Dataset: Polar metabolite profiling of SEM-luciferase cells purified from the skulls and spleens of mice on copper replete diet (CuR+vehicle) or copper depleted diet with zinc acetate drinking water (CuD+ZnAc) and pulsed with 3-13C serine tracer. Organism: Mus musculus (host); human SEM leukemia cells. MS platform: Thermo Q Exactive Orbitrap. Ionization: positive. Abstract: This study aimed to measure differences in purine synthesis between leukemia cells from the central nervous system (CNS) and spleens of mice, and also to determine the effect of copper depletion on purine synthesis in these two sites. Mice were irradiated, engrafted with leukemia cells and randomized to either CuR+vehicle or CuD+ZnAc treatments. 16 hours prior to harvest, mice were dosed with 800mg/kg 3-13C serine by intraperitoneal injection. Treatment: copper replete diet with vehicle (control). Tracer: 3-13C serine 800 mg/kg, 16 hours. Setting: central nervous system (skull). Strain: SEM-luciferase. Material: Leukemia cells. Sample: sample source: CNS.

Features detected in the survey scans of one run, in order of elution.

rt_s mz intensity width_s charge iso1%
145 163.147 2.4e5 8 - -
146 149.070 2.3e5 9 - -
147 167.081 1.6e6 11 - -
147 246.236 1.1e6 16 - -
147 75.099 3.2e5 31 - -
147 227.172 2.8e5 7 - -
149 121.075 5.3e5 9 - -
149 475.045 4.8e5 18 - -
149 300.278 3.6e5 40 - -
150 85.076 1.3e6 9 - -
150 182.092 4.7e5 8 - -
150 90.091 4.5e5 65 - -
150 192.068 3.6e5 7 - -
151 416.998 1.4e6 20 1 24
151 237.101 8.3e5 20 - -
151 514.898 4.5e5 21 - -
151 819.609 3.9e5 13 - -
151 255.200 3.3e5 41 - -
151 424.341 2.9e5 15 - -
151 840.593 2.7e5 13 - -
151 97.076 2.3e5 8 - -
151 158.117 2.2e5 13 - -
152 284.924 9.2e5 32 - -
152 308.941 4.1e5 32 - -
152 725.524 4.0e5 31 - -
152 400.283 3.8e5 41 - -
152 89.059 3.8e5 38 - -
152 335.265 3.8e5 7 - -
152 369.219 3.2e5 8 - -
152 142.122 3.1e5 34 - -
152 482.294 3.1e5 10 - -
152 468.360 3.1e5 21 - -
152 78.174 2.6e5 15 - -
152 182.164 2.6e5 8 - -
152 328.096 2.6e5 21 - -
152 328.991 2.5e5 7 - -
153 170.117 7.3e5 25 - -
153 218.208 5.9e5 15 - -
153 104.070 5.7e5 13 - -
153 188.127 3.8e5 18 - -
153 133.085 3.6e5 29 - -
153 470.266 3.1e5 7 - -
153 380.172 2.8e5 7 - -
153 736.542 2.2e5 10 - -
154 168.122 1.1e6 11 - -
154 196.153 5.2e5 11 - -
154 270.147 4.1e5 23 - -
154 514.288 3.9e5 13 - -
154 366.281 3.3e5 44 - -
154 272.177 3.0e5 9 - -
155 250.171 3.0e5 11 - -
157 298.085 1.5e6 18 1 20
157 253.122 6.2e5 22 - -
157 258.162 5.3e5 26 - -
157 184.180 3.6e5 47 - -
157 402.247 3.4e5 11 - -
157 731.572 3.1e5 53 - -
157 540.296 2.8e5 7 - -
157 297.123 2.7e5 26 - -
158 302.184 1.5e6 28 - -
158 504.857 6.3e5 15 - -
158 208.152 5.3e5 17 - -
158 100.075 4.5e5 21 - -
158 310.099 3.5e5 37 - -
158 820.587 2.5e5 10 - -
158 665.429 2.4e5 24 - -
158 256.221 2.3e5 23 - -
158 819.610 2.2e5 10 - -
158 775.608 2.2e5 18 - -
159 298.174 4.2e5 29 - -
159 281.130 3.6e5 32 - -
159 371.307 3.1e5 13 - -
159 119.085 3.0e5 16 - -
159 180.174 2.5e5 10 - -
159 186.148 2.5e5 26 - -
159 290.113 2.2e5 15 - -
160 395.377 3.8e5 36 - -
160 358.226 3.7e5 8 - -
160 353.307 3.3e5 56 - -
161 428.360 3.9e5 49 - -
161 441.921 3.0e5 19 - -
161 350.289 2.2e5 52 - -
161 137.059 2.1e5 8 - -
164 390.239 3.4e5 9 - -
164 141.138 3.4e5 47 - -
164 134.081 3.4e5 11 - -
164 155.106 2.8e5 31 - -
164 203.061 2.7e5 9 - -
164 775.571 2.7e5 38 - -
164 193.001 2.2e5 6 - -
165 148.042 4.8e5 18 - -
165 155.081 4.0e5 15 - -
165 416.263 3.2e5 11 - -
165 328.190 2.9e5 5 - -
165 290.259 2.2e5 18 - -
166 488.859 7.2e5 13 - -
166 368.297 3.7e5 37 - -
166 219.054 3.0e5 14 - -
166 621.406 2.9e5 13 - -
166 797.556 2.7e5 14 - -
166 90.177 2.5e5 13 - -
166 666.234 2.2e5 10 - -
166 126.054 2.1e5 14 - -
167 207.015 4.0e5 52 - -
167 222.110 3.8e5 21 - -
167 358.351 2.6e5 73 - -
167 371.174 1.9e5 14 - -
168 170.092 1.4e6 13 - -
168 304.200 6.4e5 30 - -
168 154.049 5.2e5 13 - -
168 144.065 4.7e5 32 - -
168 431.011 3.5e5 14 - -
168 916.806 2.9e5 8 - -
169 209.100 7.9e5 25 - -
169 244.148 4.6e5 19 - -
169 340.180 3.1e5 10 - -
169 736.542 2.6e5 24 - -
169 194.117 2.4e5 41 - -
169 164.073 2.2e5 8 - -
169 438.195 2.2e5 11 - -
170 900.831 9.3e5 11 1 49
170 229.150 7.3e5 48 - -
170 894.822 5.8e5 13 - -
170 239.134 4.1e5 55 - -
170 162.058 3.7e5 18 - -
170 751.514 2.3e5 22 - -
170 242.207 2.1e5 10 - -
172 479.915 1.3e6 26 - -
172 478.923 1.2e6 30 - -
172 498.849 8.0e5 22 - -
172 456.891 5.2e5 25 - -
172 905.866 5.0e5 13 - -
172 486.975 4.2e5 25 - -
172 192.086 4.2e5 10 - -
172 254.153 4.2e5 22 - -
172 484.872 3.5e5 17 - -
172 128.070 3.2e5 55 - -
172 896.821 2.6e5 6 - -
172 136.039 2.6e5 14 - -
172 344.165 2.3e5 9 - -
172 533.353 2.2e5 16 - -
173 137.082 1.6e6 5 - -
173 868.858 1.4e6 11 1 36
173 140.081 1.4e6 5 - -
173 136.086 9.9e5 8 - -
173 250.087 7.7e5 11 - -
173 910.821 6.2e5 13 - -
173 110.071 6.2e5 9 - -
173 234.129 4.7e5 13 - -
173 884.832 4.3e5 11 - -
173 469.878 4.0e5 14 - -
173 188.091 4.0e5 8 - -
173 125.082 3.0e5 16 - -
173 840.613 2.3e5 41 - -
173 506.223 2.3e5 13 - -
173 243.128 2.2e5 22 - -
173 299.150 2.0e5 8 - -
174 160.132 1.4e6 13 - -
174 445.985 6.3e5 6 - -
174 85.028 5.3e5 6 - -
175 114.127 5.8e5 14 - -
175 102.091 2.7e5 10 - -
175 708.454 2.5e5 11 - -
175 193.001 2.4e5 23 - -
175 90.176 2.2e5 22 - -
175 71.048 2.1e5 6 - -
176 261.123 8.8e5 13 - -
176 852.859 5.9e5 7 - -
176 227.099 3.8e5 33 - -
176 523.922 3.3e5 18 - -
176 120.065 2.8e5 16 - -
176 848.225 2.6e5 22 - -
176 816.609 2.4e5 46 - -
176 468.360 2.4e5 25 - -
176 814.656 1.7e5 42 - -
177 202.179 1.6e6 16 - -
177 147.076 1.4e6 13 - -
177 231.079 6.4e5 14 - -
177 217.101 4.6e5 9 - -
177 792.522 3.0e5 10 - -
177 614.449 2.9e5 11 - -
177 446.203 2.2e5 14 - -
177 242.109 2.0e5 14 - -
178 257.070 1.4e6 38 - -
178 85.028 8.1e5 6 - -
178 233.147 7.7e5 14 - -
178 173.080 6.6e5 15 - -
178 102.054 5.0e5 18 - -
178 904.561 3.9e5 18 - -
178 158.117 3.5e5 34 - -
178 144.101 3.4e5 22 - -
178 112.075 3.2e5 15 - -
178 71.049 2.9e5 7 - -
178 119.085 2.6e5 8 - -
180 232.162 1.6e6 14 - -
180 449.942 8.4e5 28 - -
180 232.244 4.3e5 14 - -
180 121.039 3.5e5 22 - -
180 232.169 3.1e5 13 - -
181 240.097 1.1e6 11 - -
